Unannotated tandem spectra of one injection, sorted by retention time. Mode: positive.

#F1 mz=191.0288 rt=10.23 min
```
* 108.9473 -> 83,
* 121.0101 -> 12,
* 122.9884 -> 9,
* 131.0193 -> 11,
* 133.0024 -> 35,
* 135.0186 -> 70,
* 146.9563 -> 11,
* 148.9530 -> 28,
* 163.0184 -> 10,
* 173.0267 -> 100
```

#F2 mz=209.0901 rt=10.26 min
```
* 108.9265 -> 16,
* 122.9680 -> 4,
* 134.9738 -> 9,
* 152.9688 -> 11,
* 173.0342 -> 5,
* 191.0596 -> 100
```

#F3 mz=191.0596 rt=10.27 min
```
* 106.9923 -> 6,
* 108.9478 -> 37,
* 120.9898 -> 11,
* 130.9792 -> 7,
* 133.0281 -> 66,
* 135.0005 -> 36,
* 147.0389 -> 8,
* 149.0455 -> 28,
* 163.0735 -> 20,
* 173.0263 -> 100
```

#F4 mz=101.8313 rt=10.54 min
```
* 81.3831 -> 82,
* 90.2213 -> 100,
* 99.1741 -> 10
```

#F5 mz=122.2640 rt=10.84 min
```
* 101.8960 -> 100
```

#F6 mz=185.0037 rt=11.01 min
```
* 106.9235 -> 5,
* 124.9282 -> 33,
* 134.9867 -> 57,
* 153.0284 -> 100,
* 157.0565 -> 22,
* 167.0479 -> 8
```

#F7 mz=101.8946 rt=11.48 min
```
* 81.3918 -> 80,
* 90.2033 -> 100,
* 99.1362 -> 11
```

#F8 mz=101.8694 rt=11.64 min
```
* 81.3393 -> 84,
* 90.2770 -> 100,
* 99.2061 -> 10
```

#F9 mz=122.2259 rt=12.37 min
```
* 78.9004 -> 7,
* 93.9280 -> 4,
* 100.9300 -> 5,
* 101.8847 -> 100,
* 104.8986 -> 17,
* 110.0874 -> 9
```

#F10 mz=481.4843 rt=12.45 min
```
* 323.2042 -> 4,
* 365.2862 -> 60,
* 366.3871 -> 11,
* 421.3811 -> 100,
* 422.3744 -> 22,
* 423.3853 -> 5,
* 451.4159 -> 10
```

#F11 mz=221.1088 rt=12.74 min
```
* 94.8758 -> 13,
* 104.9568 -> 8,
* 118.9800 -> 10,
* 158.9878 -> 19,
* 161.0210 -> 34,
* 175.1106 -> 24,
* 177.0570 -> 34,
* 179.0608 -> 68,
* 185.0354 -> 68,
* 203.0890 -> 100
```

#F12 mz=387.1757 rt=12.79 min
```
* 118.8984 -> 18,
* 126.9386 -> 24,
* 137.0053 -> 9,
* 144.9016 -> 11,
* 233.1144 -> 17,
* 245.0758 -> 13,
* 263.1450 -> 47,
* 265.1799 -> 28,
* 281.1886 -> 100,
* 369.3009 -> 26
```

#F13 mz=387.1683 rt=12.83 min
```
* 118.8610 -> 16,
* 126.8474 -> 24,
* 144.9523 -> 10,
* 203.0785 -> 6,
* 233.1286 -> 11,
* 245.0596 -> 12,
* 263.0473 -> 44,
* 265.2367 -> 26,
* 281.1125 -> 100,
* 369.2868 -> 25
```

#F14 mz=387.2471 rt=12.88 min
```
* 118.9671 -> 18,
* 126.9140 -> 31,
* 136.8654 -> 6,
* 144.9317 -> 11,
* 233.0375 -> 19,
* 245.1502 -> 12,
* 263.0252 -> 50,
* 265.1493 -> 23,
* 281.1602 -> 100,
* 369.2536 -> 28
```

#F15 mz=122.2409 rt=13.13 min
```
* 101.8751 -> 100,
* 104.8995 -> 7,
* 110.0442 -> 4
```

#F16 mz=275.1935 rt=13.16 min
```
* 118.9560 -> 10,
* 122.9392 -> 37,
* 136.8655 -> 24,
* 173.0879 -> 12,
* 186.9908 -> 29,
* 199.1507 -> 8,
* 201.0627 -> 12,
* 213.1156 -> 15,
* 239.2473 -> 24,
* 257.1405 -> 100
```

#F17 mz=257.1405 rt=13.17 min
```
* 120.9079 -> 36,
* 173.0756 -> 33,
* 183.0834 -> 18,
* 187.0766 -> 37,
* 197.1281 -> 15,
* 199.1431 -> 79,
* 201.0865 -> 29,
* 213.1763 -> 31,
* 215.1876 -> 28,
* 239.2300 -> 100
```

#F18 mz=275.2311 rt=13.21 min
```
* 118.9794 -> 12,
* 122.9484 -> 33,
* 136.8937 -> 17,
* 173.0887 -> 12,
* 187.0046 -> 25,
* 199.1657 -> 8,
* 201.0934 -> 8,
* 213.0911 -> 13,
* 239.2159 -> 21,
* 257.1949 -> 100
```

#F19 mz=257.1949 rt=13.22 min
```
* 120.9326 -> 22,
* 159.0744 -> 17,
* 173.1343 -> 32,
* 183.0690 -> 18,
* 187.1037 -> 30,
* 199.1149 -> 60,
* 201.0993 -> 27,
* 213.1945 -> 32,
* 215.2375 -> 21,
* 239.1907 -> 100
```

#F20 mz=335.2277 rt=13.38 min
```
* 119.0007 -> 27,
* 157.0659 -> 48,
* 171.0460 -> 17,
* 187.0144 -> 10,
* 188.9864 -> 40,
* 197.1418 -> 18,
* 215.1139 -> 70,
* 233.2042 -> 8,
* 275.2018 -> 100,
* 293.1578 -> 19
```

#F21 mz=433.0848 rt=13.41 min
```
* 175.0294 -> 13,
* 215.1159 -> 5,
* 233.1484 -> 18,
* 251.1317 -> 7,
* 293.0538 -> 13,
* 311.0574 -> 51,
* 355.1998 -> 18,
* 373.1955 -> 5,
* 397.2331 -> 26,
* 415.1659 -> 100
```

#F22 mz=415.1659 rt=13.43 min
```
* 175.0607 -> 8,
* 215.1651 -> 9,
* 233.1783 -> 15,
* 293.0523 -> 5,
* 355.1897 -> 31,
* 397.1643 -> 100
```

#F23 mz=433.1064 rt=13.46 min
```
* 175.0791 -> 13,
* 217.0596 -> 3,
* 233.1446 -> 15,
* 251.1436 -> 6,
* 293.1423 -> 11,
* 311.0733 -> 52,
* 355.2368 -> 18,
* 373.1372 -> 5,
* 397.1797 -> 26,
* 415.2320 -> 100
```

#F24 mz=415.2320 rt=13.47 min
```
* 175.0747 -> 7,
* 215.1596 -> 8,
* 233.0995 -> 14,
* 293.1681 -> 7,
* 355.2502 -> 31,
* 397.2112 -> 100
```

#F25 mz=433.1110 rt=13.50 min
```
* 175.0110 -> 13,
* 215.1098 -> 3,
* 233.1816 -> 13,
* 251.0638 -> 7,
* 293.0894 -> 10,
* 311.0867 -> 53,
* 355.2690 -> 17,
* 373.0812 -> 7,
* 397.1910 -> 27,
* 415.1404 -> 100
```

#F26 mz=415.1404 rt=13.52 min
```
* 175.0908 -> 7,
* 215.0735 -> 6,
* 233.1861 -> 19,
* 293.2102 -> 9,
* 355.1948 -> 32,
* 397.1716 -> 100
```

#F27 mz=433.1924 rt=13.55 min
```
* 175.0847 -> 10,
* 233.1548 -> 13,
* 293.1321 -> 14,
* 311.2107 -> 50,
* 317.2171 -> 46,
* 355.2730 -> 14,
* 373.3053 -> 26,
* 397.2495 -> 17,
* 401.2826 -> 6,
* 415.1591 -> 100
```

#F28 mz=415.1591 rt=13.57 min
```
* 175.0615 -> 6,
* 215.2007 -> 7,
* 233.1530 -> 20,
* 251.0270 -> 3,
* 292.6963 -> 6,
* 337.2338 -> 7,
* 355.2028 -> 39,
* 397.1405 -> 100
```

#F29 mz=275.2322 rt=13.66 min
```
* 118.9684 -> 14,
* 123.0000 -> 10,
* 133.0248 -> 9,
* 173.1173 -> 16,
* 187.1478 -> 8,
* 199.0783 -> 8,
* 213.0964 -> 18,
* 219.1277 -> 8,
* 239.1672 -> 30,
* 257.1699 -> 100
```

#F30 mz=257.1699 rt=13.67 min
```
* 159.0172 -> 15,
* 173.0358 -> 29,
* 183.0726 -> 15,
* 187.0321 -> 28,
* 197.0958 -> 21,
* 199.0512 -> 28,
* 201.1343 -> 12,
* 213.1527 -> 26,
* 215.1977 -> 17,
* 239.1596 -> 100
```

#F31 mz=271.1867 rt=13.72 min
```
* 186.9964 -> 30,
* 201.0745 -> 9,
* 203.0661 -> 5,
* 211.0454 -> 7,
* 215.0493 -> 79,
* 225.2035 -> 4,
* 229.0615 -> 97,
* 242.1450 -> 9,
* 243.1812 -> 100,
* 253.1946 -> 23
```

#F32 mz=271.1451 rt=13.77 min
```
* 186.9682 -> 33,
* 201.0525 -> 8,
* 203.0968 -> 5,
* 211.0246 -> 7,
* 215.0015 -> 69,
* 225.0706 -> 5,
* 229.0934 -> 94,
* 242.1805 -> 6,
* 243.1264 -> 100,
* 253.1754 -> 23
```

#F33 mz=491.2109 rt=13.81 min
```
* 231.1584 -> 7,
* 249.1272 -> 8,
* 291.1348 -> 7,
* 309.1540 -> 70,
* 351.1070 -> 6,
* 369.2325 -> 21,
* 431.1220 -> 31,
* 455.2539 -> 11,
* 473.2241 -> 100,
* 474.3790 -> 14
```

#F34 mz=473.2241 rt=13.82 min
```
* 173.0767 -> 19,
* 203.1685 -> 10,
* 213.1659 -> 21,
* 231.0717 -> 66,
* 249.2075 -> 11,
* 291.1038 -> 24,
* 351.2029 -> 9,
* 353.1622 -> 26,
* 413.2238 -> 26,
* 455.2581 -> 100
```

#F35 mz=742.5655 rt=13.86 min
```
* 449.3176 -> 13,
* 461.4272 -> 4,
* 639.5266 -> 12,
* 657.4905 -> 70,
* 675.5073 -> 100,
* 689.4582 -> 4
```

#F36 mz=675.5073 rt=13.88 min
```
* 265.0939 -> 6,
* 405.3081 -> 6,
* 449.4415 -> 14,
* 461.3636 -> 9,
* 515.3840 -> 9,
* 603.5391 -> 4,
* 621.6547 -> 13,
* 639.5179 -> 30,
* 657.5327 -> 100
```

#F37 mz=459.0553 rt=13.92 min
```
* 172.9695 -> 13,
* 215.0973 -> 25,
* 233.1417 -> 61,
* 275.1617 -> 19,
* 293.0794 -> 54,
* 311.0837 -> 100,
* 381.3537 -> 11,
* 399.3086 -> 21,
* 423.2493 -> 17,
* 441.3001 -> 31
```

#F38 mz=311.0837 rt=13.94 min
```
* 215.2004 -> 33,
* 218.8964 -> 5,
* 233.0514 -> 59,
* 275.2761 -> 21,
* 293.1516 -> 100
```

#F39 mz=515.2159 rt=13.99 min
```
* 185.1245 -> 20,
* 213.1447 -> 98,
* 231.1387 -> 95,
* 249.1019 -> 27,
* 273.2125 -> 45,
* 291.1960 -> 45,
* 309.1004 -> 61,
* 333.1797 -> 100,
* 351.1682 -> 55,
* 413.2400 -> 29
```

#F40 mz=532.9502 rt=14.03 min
```
* 231.1354 -> 5,
* 291.1577 -> 6,
* 309.1049 -> 6,
* 333.1160 -> 5,
* 351.1388 -> 8,
* 353.2013 -> 6,
* 411.1635 -> 24,
* 473.3306 -> 7,
* 497.1142 -> 16,
* 515.2136 -> 100
```

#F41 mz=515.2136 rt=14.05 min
```
* 213.0766 -> 87,
* 231.1405 -> 100,
* 273.1374 -> 21,
* 291.1768 -> 43,
* 309.1314 -> 26,
* 333.1667 -> 88,
* 351.2241 -> 45,
* 393.2733 -> 34,
* 403.3211 -> 51,
* 455.2053 -> 91
```

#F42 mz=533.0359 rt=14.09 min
```
* 231.1611 -> 4,
* 351.2183 -> 3,
* 413.2855 -> 3,
* 417.3423 -> 3,
* 455.1946 -> 15,
* 473.2419 -> 100,
* 514.5551 -> 8,
* 515.1998 -> 78
```

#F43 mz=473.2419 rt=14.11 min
```
* 144.9863 -> 36,
* 173.0629 -> 41,
* 203.0852 -> 57,
* 213.1620 -> 61,
* 231.0611 -> 100,
* 291.0610 -> 46,
* 295.2259 -> 78,
* 335.2738 -> 27,
* 395.2821 -> 44,
* 413.1687 -> 29
```

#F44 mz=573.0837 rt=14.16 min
```
* 211.0816 -> 31,
* 229.1100 -> 66,
* 271.1938 -> 25,
* 289.0851 -> 44,
* 307.1749 -> 45,
* 331.1591 -> 50,
* 349.1839 -> 34,
* 367.1014 -> 40,
* 391.2296 -> 100,
* 409.1937 -> 45
```

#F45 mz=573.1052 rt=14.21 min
```
* 211.1511 -> 31,
* 229.0497 -> 61,
* 289.0471 -> 42,
* 307.1336 -> 55,
* 331.1890 -> 43,
* 349.1734 -> 38,
* 367.1576 -> 49,
* 391.2030 -> 100,
* 409.1501 -> 50,
* 451.1662 -> 25
```

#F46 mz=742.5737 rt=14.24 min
```
* 449.3148 -> 13,
* 461.3863 -> 5,
* 639.5756 -> 10,
* 657.5673 -> 66,
* 675.4854 -> 100,
* 689.5178 -> 5
```

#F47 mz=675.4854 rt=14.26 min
```
* 449.4289 -> 10,
* 461.4146 -> 9,
* 515.4250 -> 7,
* 621.6170 -> 12,
* 639.6219 -> 31,
* 657.5155 -> 100
```

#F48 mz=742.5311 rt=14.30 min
```
* 449.3944 -> 14,
* 461.4626 -> 4,
* 639.5566 -> 10,
* 657.5725 -> 65,
* 675.5082 -> 100,
* 689.5445 -> 3
```

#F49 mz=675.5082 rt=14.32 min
```
* 265.1485 -> 3,
* 331.3148 -> 5,
* 405.3473 -> 5,
* 449.4379 -> 11,
* 461.4553 -> 10,
* 515.4771 -> 8,
* 603.5800 -> 4,
* 621.6138 -> 12,
* 639.5901 -> 31,
* 657.5820 -> 100
```

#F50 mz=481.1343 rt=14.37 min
```
* 173.0467 -> 21,
* 197.0531 -> 24,
* 215.1666 -> 100,
* 229.1631 -> 5,
* 257.1152 -> 59,
* 275.1282 -> 7,
* 301.2371 -> 31,
* 361.1871 -> 22,
* 420.3526 -> 5,
* 421.1003 -> 79
```

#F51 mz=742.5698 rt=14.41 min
```
* 449.3383 -> 13,
* 461.3537 -> 4,
* 639.4997 -> 10,
* 657.5207 -> 68,
* 675.4724 -> 100,
* 689.5455 -> 3
```

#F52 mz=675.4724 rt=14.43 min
```
* 265.1941 -> 5,
* 405.3983 -> 5,
* 449.3994 -> 12,
* 461.4966 -> 10,
* 515.4437 -> 8,
* 603.5913 -> 4,
* 621.5313 -> 12,
* 639.5727 -> 31,
* 657.5384 -> 100
```

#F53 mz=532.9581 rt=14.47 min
```
* 231.0201 -> 7,
* 291.1721 -> 11,
* 351.2546 -> 7,
* 395.3157 -> 6,
* 413.2853 -> 36,
* 455.2490 -> 9,
* 473.1216 -> 100,
* 514.7064 -> 6,
* 515.4052 -> 43,
* 516.3914 -> 8
```

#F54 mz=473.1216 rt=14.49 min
```
* 173.0082 -> 16,
* 189.1360 -> 13,
* 203.0714 -> 16,
* 213.1125 -> 24,
* 231.0913 -> 66,
* 291.1624 -> 33,
* 295.1698 -> 46,
* 351.1811 -> 26,
* 395.2566 -> 18,
* 413.3616 -> 100
```

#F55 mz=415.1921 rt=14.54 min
```
* 157.0252 -> 11,
* 173.0374 -> 10,
* 175.0577 -> 27,
* 187.1401 -> 7,
* 197.1377 -> 14,
* 215.0480 -> 55,
* 233.1668 -> 66,
* 257.1234 -> 10,
* 275.1429 -> 100,
* 293.1068 -> 17
```

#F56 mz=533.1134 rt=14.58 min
```
* 231.1534 -> 14,
* 291.1055 -> 12,
* 295.1040 -> 15,
* 351.1819 -> 10,
* 355.2429 -> 9,
* 395.2587 -> 9,
* 413.1257 -> 28,
* 455.1313 -> 10,
* 473.1335 -> 100,
* 515.2731 -> 5
```

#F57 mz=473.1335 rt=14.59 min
```
* 173.0871 -> 12,
* 213.0810 -> 9,
* 231.1628 -> 100,
* 249.1696 -> 43,
* 291.1521 -> 72,
* 295.1142 -> 56,
* 309.1585 -> 10,
* 351.1440 -> 55,
* 353.2903 -> 10,
* 413.2119 -> 75
```

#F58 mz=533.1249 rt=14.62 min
```
* 231.0857 -> 15,
* 249.1702 -> 7,
* 291.0681 -> 16,
* 295.1611 -> 4,
* 309.1351 -> 4,
* 351.0959 -> 27,
* 413.1275 -> 9,
* 473.2397 -> 100,
* 515.3229 -> 6
```

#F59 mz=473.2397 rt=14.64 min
```
* 213.1934 -> 3,
* 231.0817 -> 100,
* 249.1807 -> 48,
* 291.1714 -> 82,
* 295.1051 -> 9,
* 309.0883 -> 15,
* 335.3591 -> 4,
* 351.1627 -> 64,
* 353.1743 -> 5,
* 413.1922 -> 24
```

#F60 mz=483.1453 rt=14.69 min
```
* 157.0162 -> 22,
* 173.0667 -> 27,
* 175.0943 -> 16,
* 187.1475 -> 20,
* 197.1148 -> 22,
* 215.1092 -> 100,
* 233.1080 -> 25,
* 257.1970 -> 24,
* 275.0910 -> 55,
* 423.2484 -> 38
```

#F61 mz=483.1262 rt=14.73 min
```
* 156.9898 -> 17,
* 173.0844 -> 27,
* 175.0675 -> 17,
* 187.1314 -> 24,
* 197.0409 -> 21,
* 215.0615 -> 100,
* 233.1006 -> 19,
* 257.1302 -> 28,
* 275.1126 -> 56,
* 423.2773 -> 43
```

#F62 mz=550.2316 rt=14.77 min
```
* 231.1433 -> 16,
* 249.1134 -> 8,
* 291.1360 -> 17,
* 309.0765 -> 25,
* 351.1114 -> 28,
* 413.1887 -> 9,
* 431.2068 -> 43,
* 455.1547 -> 22,
* 473.1796 -> 100,
* 532.9952 -> 16
```

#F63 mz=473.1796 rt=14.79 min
```
* 213.0787 -> 21,
* 231.1555 -> 100,
* 249.1452 -> 17,
* 291.0955 -> 76,
* 309.1901 -> 19,
* 337.2126 -> 25,
* 351.1908 -> 52,
* 395.2588 -> 26,
* 413.0900 -> 40,
* 455.1530 -> 54
```

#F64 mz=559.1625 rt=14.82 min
```
* 231.1623 -> 3,
* 249.1791 -> 4,
* 291.1134 -> 7,
* 309.1965 -> 21,
* 351.2527 -> 33,
* 411.0569 -> 71,
* 481.2789 -> 4,
* 499.1307 -> 10,
* 540.6841 -> 23,
* 541.3497 -> 100
```

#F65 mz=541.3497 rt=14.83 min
```
* 185.0733 -> 50,
* 213.1094 -> 73,
* 231.1310 -> 69,
* 273.0256 -> 81,
* 291.1469 -> 33,
* 333.1152 -> 56,
* 393.1647 -> 78,
* 421.2386 -> 18,
* 439.1499 -> 19,
* 481.3487 -> 100
```

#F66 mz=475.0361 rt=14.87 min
```
* 174.9886 -> 5,
* 215.1312 -> 7,
* 233.1622 -> 6,
* 293.2411 -> 100,
* 353.1680 -> 78,
* 415.3232 -> 10,
* 457.1480 -> 18
```

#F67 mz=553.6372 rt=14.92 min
```
* 365.4494 -> 6,
* 369.3712 -> 10,
* 383.3809 -> 7,
* 447.4744 -> 7,
* 483.4354 -> 7,
* 499.5338 -> 13,
* 517.5200 -> 84,
* 518.6083 -> 15,
* 535.5324 -> 100,
* 536.5482 -> 17
```

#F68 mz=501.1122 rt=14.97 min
```
* 175.0368 -> 11,
* 215.1256 -> 5,
* 217.0274 -> 6,
* 233.1018 -> 19,
* 251.1687 -> 8,
* 275.1421 -> 14,
* 293.1273 -> 10,
* 295.1670 -> 4,
* 353.2529 -> 100,
* 441.2576 -> 42
```

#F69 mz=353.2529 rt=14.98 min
```
* 175.0974 -> 36,
* 193.0668 -> 4,
* 197.1611 -> 3,
* 215.1024 -> 15,
* 233.0874 -> 100,
* 235.0500 -> 14,
* 251.1257 -> 44,
* 275.2429 -> 89,
* 293.1624 -> 40,
* 295.1436 -> 20
```

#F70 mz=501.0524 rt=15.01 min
```
* 174.9853 -> 14,
* 231.1521 -> 12,
* 233.0948 -> 22,
* 275.2312 -> 17,
* 291.1022 -> 10,
* 293.2240 -> 14,
* 353.1656 -> 100,
* 379.1626 -> 18,
* 440.6712 -> 13,
* 441.2757 -> 31
```

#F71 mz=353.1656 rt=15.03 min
```
* 175.1095 -> 20,
* 193.0159 -> 7,
* 215.1934 -> 16,
* 233.1252 -> 100,
* 234.9965 -> 5,
* 251.1287 -> 42,
* 275.2123 -> 84,
* 293.0944 -> 33,
* 295.0767 -> 19,
* 335.1609 -> 8
```

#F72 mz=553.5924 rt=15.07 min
```
* 369.4013 -> 9,
* 383.3134 -> 7,
* 397.4490 -> 6,
* 447.4561 -> 9,
* 483.5655 -> 9,
* 499.5422 -> 13,
* 517.5154 -> 84,
* 518.5422 -> 11,
* 535.5468 -> 100,
* 536.5548 -> 15
```

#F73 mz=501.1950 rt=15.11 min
```
* 215.0761 -> 20,
* 257.0503 -> 17,
* 275.1892 -> 6,
* 335.0945 -> 5,
* 423.2329 -> 36,
* 465.1592 -> 9,
* 483.0782 -> 100
```

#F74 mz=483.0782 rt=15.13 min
```
* 156.9700 -> 6,
* 173.0598 -> 18,
* 197.0689 -> 6,
* 215.1632 -> 100,
* 233.1369 -> 8,
* 257.1461 -> 29,
* 275.1961 -> 21,
* 335.1559 -> 7,
* 423.3187 -> 79,
* 465.2509 -> 7
```

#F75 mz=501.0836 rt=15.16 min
```
* 215.1405 -> 16,
* 257.1479 -> 14,
* 275.1678 -> 6,
* 335.1218 -> 5,
* 423.2741 -> 41,
* 465.1505 -> 8,
* 483.0964 -> 100
```

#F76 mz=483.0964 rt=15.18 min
```
* 158.9561 -> 4,
* 173.0068 -> 21,
* 197.1523 -> 8,
* 215.1462 -> 100,
* 233.1579 -> 5,
* 257.1426 -> 29,
* 275.0536 -> 25,
* 335.1750 -> 6,
* 423.2601 -> 87,
* 465.2883 -> 6
```

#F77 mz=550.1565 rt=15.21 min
```
* 351.1246 -> 5,
* 393.2610 -> 12,
* 411.1447 -> 100,
* 473.0636 -> 4,
* 515.1818 -> 44,
* 532.3127 -> 16,
* 532.9420 -> 79
```

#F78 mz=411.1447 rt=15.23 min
```
* 231.1887 -> 9,
* 291.1465 -> 14,
* 293.1201 -> 5,
* 309.1190 -> 4,
* 333.1597 -> 4,
* 351.1313 -> 15,
* 393.2763 -> 100
```

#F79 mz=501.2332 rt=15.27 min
```
* 175.0131 -> 37,
* 215.1867 -> 23,
* 233.0638 -> 18,
* 275.1551 -> 14,
* 293.0692 -> 16,
* 335.1183 -> 17,
* 353.3062 -> 20,
* 423.2291 -> 59,
* 441.2780 -> 36,
* 483.1557 -> 100
```

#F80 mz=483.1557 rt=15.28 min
```
* 159.0712 -> 6,
* 173.0518 -> 13,
* 187.1452 -> 8,
* 197.1306 -> 10,
* 215.1385 -> 58,
* 233.1395 -> 5,
* 257.1748 -> 19,
* 275.1870 -> 14,
* 335.1218 -> 22,
* 423.3332 -> 100
```

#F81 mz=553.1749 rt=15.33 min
```
* 191.0503 -> 6,
* 231.0735 -> 26,
* 249.1041 -> 100,
* 291.1454 -> 8,
* 309.0789 -> 39,
* 371.2112 -> 30,
* 395.2263 -> 9,
* 413.2623 -> 47,
* 431.2183 -> 45,
* 535.2181 -> 55
```

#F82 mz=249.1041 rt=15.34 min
```
* 161.0692 -> 27,
* 173.0201 -> 18,
* 174.9852 -> 17,
* 179.0722 -> 34,
* 189.0352 -> 19,
* 203.0871 -> 71,
* 207.1059 -> 30,
* 213.1260 -> 18,
* 221.2315 -> 31,
* 231.0972 -> 100
```

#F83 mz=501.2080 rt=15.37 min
```
* 215.0690 -> 5,
* 233.1852 -> 7,
* 275.2014 -> 9,
* 293.1914 -> 38,
* 335.1872 -> 100,
* 423.1584 -> 13,
* 441.1761 -> 56,
* 483.0888 -> 54
```

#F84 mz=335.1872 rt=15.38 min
```
* 118.9580 -> 26,
* 156.9594 -> 40,
* 171.0652 -> 11,
* 173.0588 -> 6,
* 187.0727 -> 14,
* 189.1063 -> 31,
* 197.1408 -> 12,
* 215.1206 -> 59,
* 275.1764 -> 100,
* 293.1694 -> 10
```

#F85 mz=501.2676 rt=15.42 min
```
* 215.1377 -> 7,
* 233.1491 -> 9,
* 275.1585 -> 11,
* 293.1243 -> 42,
* 335.1523 -> 100,
* 353.1678 -> 6,
* 423.1296 -> 14,
* 441.2690 -> 59,
* 483.1050 -> 66
```

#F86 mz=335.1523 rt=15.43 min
```
* 118.9703 -> 26,
* 157.0480 -> 45,
* 171.0643 -> 14,
* 187.0957 -> 8,
* 189.1166 -> 32,
* 197.0868 -> 15,
* 215.0300 -> 55,
* 216.8657 -> 5,
* 275.1842 -> 100,
* 293.1182 -> 12
```

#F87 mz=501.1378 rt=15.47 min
```
* 174.9756 -> 6,
* 215.1506 -> 10,
* 233.1050 -> 10,
* 235.1372 -> 3,
* 293.1653 -> 100,
* 335.2244 -> 15,
* 353.1699 -> 50,
* 383.0191 -> 3,
* 441.1652 -> 29,
* 483.0976 -> 10
```

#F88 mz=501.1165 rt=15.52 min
```
* 174.9776 -> 6,
* 215.1450 -> 10,
* 233.0855 -> 10,
* 235.0667 -> 4,
* 293.2371 -> 100,
* 335.1383 -> 9,
* 353.1763 -> 46,
* 383.1128 -> 5,
* 441.1475 -> 27,
* 483.1742 -> 6
```

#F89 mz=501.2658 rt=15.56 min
```
* 174.9859 -> 5,
* 215.0739 -> 10,
* 233.1241 -> 12,
* 293.1827 -> 100,
* 335.2237 -> 18,
* 353.1453 -> 50,
* 383.1208 -> 4,
* 423.2809 -> 4,
* 441.1494 -> 32,
* 483.1036 -> 13
```

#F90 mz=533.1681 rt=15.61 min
```
* 231.1607 -> 19,
* 249.1682 -> 100,
* 291.1310 -> 9,
* 309.0137 -> 41,
* 351.2509 -> 15,
* 375.2615 -> 12,
* 393.1973 -> 30,
* 411.1837 -> 34,
* 431.1791 -> 9,
* 515.2202 -> 53
```

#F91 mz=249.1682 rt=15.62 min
```
* 161.0657 -> 25,
* 173.0399 -> 13,
* 175.0245 -> 13,
* 179.0608 -> 33,
* 189.0437 -> 19,
* 203.1791 -> 60,
* 207.0803 -> 24,
* 213.1550 -> 17,
* 221.1868 -> 38,
* 231.1314 -> 100
```

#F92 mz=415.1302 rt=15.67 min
```
* 175.0991 -> 7,
* 215.1714 -> 8,
* 233.1550 -> 16,
* 293.1564 -> 6,
* 355.1757 -> 25,
* 397.1715 -> 100
```

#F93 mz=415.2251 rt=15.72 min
```
* 175.0847 -> 6,
* 215.0872 -> 8,
* 233.0842 -> 15,
* 293.1505 -> 6,
* 355.2556 -> 23,
* 397.2231 -> 100
```

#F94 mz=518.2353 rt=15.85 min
```
* 215.0748 -> 8,
* 257.0634 -> 11,
* 293.1450 -> 4,
* 335.0995 -> 5,
* 353.1777 -> 20,
* 483.1851 -> 100,
* 500.4163 -> 11,
* 501.1142 -> 33
```

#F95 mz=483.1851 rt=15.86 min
```
* 157.0793 -> 12,
* 171.0868 -> 73,
* 187.1273 -> 17,
* 197.1067 -> 17,
* 215.0558 -> 100,
* 233.1884 -> 33,
* 275.1656 -> 48,
* 293.1223 -> 17,
* 335.2454 -> 27,
* 423.3165 -> 41
```

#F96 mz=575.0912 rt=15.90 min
```
* 213.1213 -> 28,
* 273.1082 -> 19,
* 333.1024 -> 26,
* 337.2220 -> 37,
* 351.2125 -> 18,
* 377.2202 -> 15,
* 455.0840 -> 16,
* 473.2551 -> 66,
* 515.0304 -> 100,
* 557.4142 -> 21
```

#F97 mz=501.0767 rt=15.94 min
```
* 187.1026 -> 6,
* 215.0893 -> 31,
* 233.0880 -> 42,
* 275.1183 -> 9,
* 293.1386 -> 73,
* 335.1589 -> 43,
* 353.1459 -> 100,
* 423.2003 -> 27,
* 465.2722 -> 9,
* 483.2739 -> 59
```

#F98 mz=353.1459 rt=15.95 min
```
* 130.9471 -> 18,
* 142.9985 -> 7,
* 171.0778 -> 16,
* 185.0638 -> 20,
* 187.0745 -> 28,
* 215.1686 -> 95,
* 233.0850 -> 100,
* 275.2868 -> 7,
* 293.2227 -> 14,
* 335.1562 -> 48
```

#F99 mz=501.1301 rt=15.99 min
```
* 171.0767 -> 7,
* 215.1195 -> 25,
* 233.1385 -> 24,
* 293.0915 -> 29,
* 335.1625 -> 38,
* 353.2155 -> 100,
* 423.2823 -> 17,
* 441.0749 -> 5,
* 465.1911 -> 6,
* 483.1472 -> 60
```

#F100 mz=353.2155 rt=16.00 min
```
* 130.9922 -> 15,
* 143.0909 -> 8,
* 171.0719 -> 12,
* 185.0847 -> 16,
* 187.0826 -> 24,
* 215.0567 -> 100,
* 233.0392 -> 96,
* 275.0703 -> 5,
* 293.1600 -> 15,
* 335.2193 -> 49
```

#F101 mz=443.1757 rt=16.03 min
```
* 157.0325 -> 4,
* 159.0248 -> 4,
* 161.0445 -> 5,
* 177.0033 -> 5,
* 217.0953 -> 42,
* 235.1254 -> 28,
* 277.1238 -> 90,
* 295.1002 -> 100,
* 383.2396 -> 23,
* 425.1749 -> 30
```

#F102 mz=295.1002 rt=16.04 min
```
* 161.0589 -> 5,
* 217.1619 -> 24,
* 235.2106 -> 16,
* 253.1688 -> 4,
* 277.2396 -> 100
```

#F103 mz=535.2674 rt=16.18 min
```
* 231.0865 -> 34,
* 249.0813 -> 10,
* 291.1467 -> 20,
* 309.1664 -> 10,
* 353.1813 -> 3,
* 371.1533 -> 4,
* 395.2853 -> 7,
* 413.2250 -> 100
```

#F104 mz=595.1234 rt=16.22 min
```
* 231.1543 -> 10,
* 291.1097 -> 5,
* 309.1538 -> 5,
* 395.2278 -> 3,
* 413.2663 -> 53,
* 473.1928 -> 12,
* 535.1707 -> 100,
* 577.2349 -> 21
```

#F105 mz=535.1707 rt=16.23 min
```
* 231.1419 -> 26,
* 249.2133 -> 9,
* 291.1556 -> 19,
* 309.1819 -> 7,
* 395.2320 -> 6,
* 413.2855 -> 100
```

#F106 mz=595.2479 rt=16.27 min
```
* 213.1277 -> 4,
* 231.0740 -> 7,
* 291.1482 -> 5,
* 351.2424 -> 4,
* 353.2264 -> 4,
* 413.2729 -> 22,
* 455.1288 -> 6,
* 473.2515 -> 47,
* 535.1528 -> 31,
* 577.2287 -> 100
```

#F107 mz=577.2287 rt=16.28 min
```
* 213.0666 -> 100,
* 231.0899 -> 93,
* 273.1747 -> 65,
* 295.1882 -> 27,
* 335.2527 -> 65,
* 353.2301 -> 75,
* 395.2541 -> 66,
* 413.3093 -> 26,
* 455.2541 -> 47,
* 517.1497 -> 30
```

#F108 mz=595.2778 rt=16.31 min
```
* 231.0705 -> 19,
* 249.1874 -> 10,
* 371.1133 -> 8,
* 395.1862 -> 8,
* 413.1755 -> 28,
* 455.2463 -> 16,
* 473.1976 -> 48,
* 493.1454 -> 14,
* 535.1505 -> 100,
* 577.2169 -> 36
```

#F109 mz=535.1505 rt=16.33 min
```
* 213.0656 -> 43,
* 231.1468 -> 82,
* 249.1518 -> 43,
* 267.1342 -> 63,
* 295.0962 -> 42,
* 335.2520 -> 26,
* 353.2828 -> 35,
* 371.2172 -> 38,
* 413.2026 -> 85,
* 493.2855 -> 100
```

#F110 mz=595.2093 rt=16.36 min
```
* 231.1456 -> 18,
* 249.1114 -> 10,
* 371.1968 -> 9,
* 395.2070 -> 11,
* 413.1403 -> 26,
* 455.2609 -> 19,
* 473.2219 -> 33,
* 493.1918 -> 17,
* 535.1619 -> 100,
* 577.2884 -> 11
```

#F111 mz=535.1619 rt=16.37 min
```
* 213.1245 -> 51,
* 231.0882 -> 81,
* 249.1602 -> 56,
* 267.2384 -> 57,
* 295.1808 -> 45,
* 353.1663 -> 42,
* 355.1487 -> 23,
* 371.1601 -> 42,
* 413.1621 -> 53,
* 493.1678 -> 100
```

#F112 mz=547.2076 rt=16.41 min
```
* 231.1448 -> 22,
* 249.1035 -> 77,
* 309.1331 -> 32,
* 365.2930 -> 10,
* 389.3005 -> 11,
* 407.2498 -> 30,
* 425.2490 -> 39,
* 431.1500 -> 7,
* 529.2739 -> 100,
* 530.3867 -> 7
```

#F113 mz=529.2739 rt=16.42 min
```
* 231.1638 -> 80,
* 247.3028 -> 8,
* 249.1218 -> 22,
* 291.2546 -> 79,
* 309.0895 -> 10,
* 335.2598 -> 29,
* 403.3457 -> 38,
* 407.2043 -> 100,
* 413.1980 -> 19,
* 417.3350 -> 10
```

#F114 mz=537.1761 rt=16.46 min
```
* 175.0722 -> 3,
* 215.0812 -> 6,
* 233.0994 -> 12,
* 337.2742 -> 5,
* 355.2825 -> 38,
* 397.1613 -> 9,
* 415.2739 -> 25,
* 519.1957 -> 100
```

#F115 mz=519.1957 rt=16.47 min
```
* 197.1696 -> 26,
* 215.1770 -> 100,
* 257.1992 -> 17,
* 279.2054 -> 29,
* 295.1087 -> 18,
* 337.1897 -> 73,
* 355.2427 -> 79,
* 397.1678 -> 66,
* 459.2665 -> 30,
* 477.1530 -> 18
```

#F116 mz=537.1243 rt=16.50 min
```
* 175.1127 -> 6,
* 215.0511 -> 8,
* 233.0621 -> 14,
* 337.2809 -> 7,
* 355.2825 -> 37,
* 397.1763 -> 10,
* 415.1226 -> 30,
* 519.1584 -> 100
```

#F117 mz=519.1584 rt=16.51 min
```
* 173.0846 -> 11,
* 197.0936 -> 11,
* 215.1721 -> 100,
* 279.1758 -> 29,
* 295.1164 -> 20,
* 337.1744 -> 52,
* 355.2141 -> 56,
* 397.2585 -> 58,
* 459.2874 -> 23,
* 477.0350 -> 13
```

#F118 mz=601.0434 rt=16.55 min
```
* 213.0594 -> 9,
* 273.1653 -> 7,
* 333.1182 -> 11,
* 363.1664 -> 18,
* 415.4050 -> 12,
* 423.1288 -> 9,
* 453.2587 -> 10,
* 481.1216 -> 30,
* 499.1828 -> 41,
* 541.1789 -> 100
```

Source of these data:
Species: Celastrus orbiculatus
Acquired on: Thermo LTQ
Data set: 20200424 Celastrace orbiculatus CBNU
Tags: Dihydroagarofuran
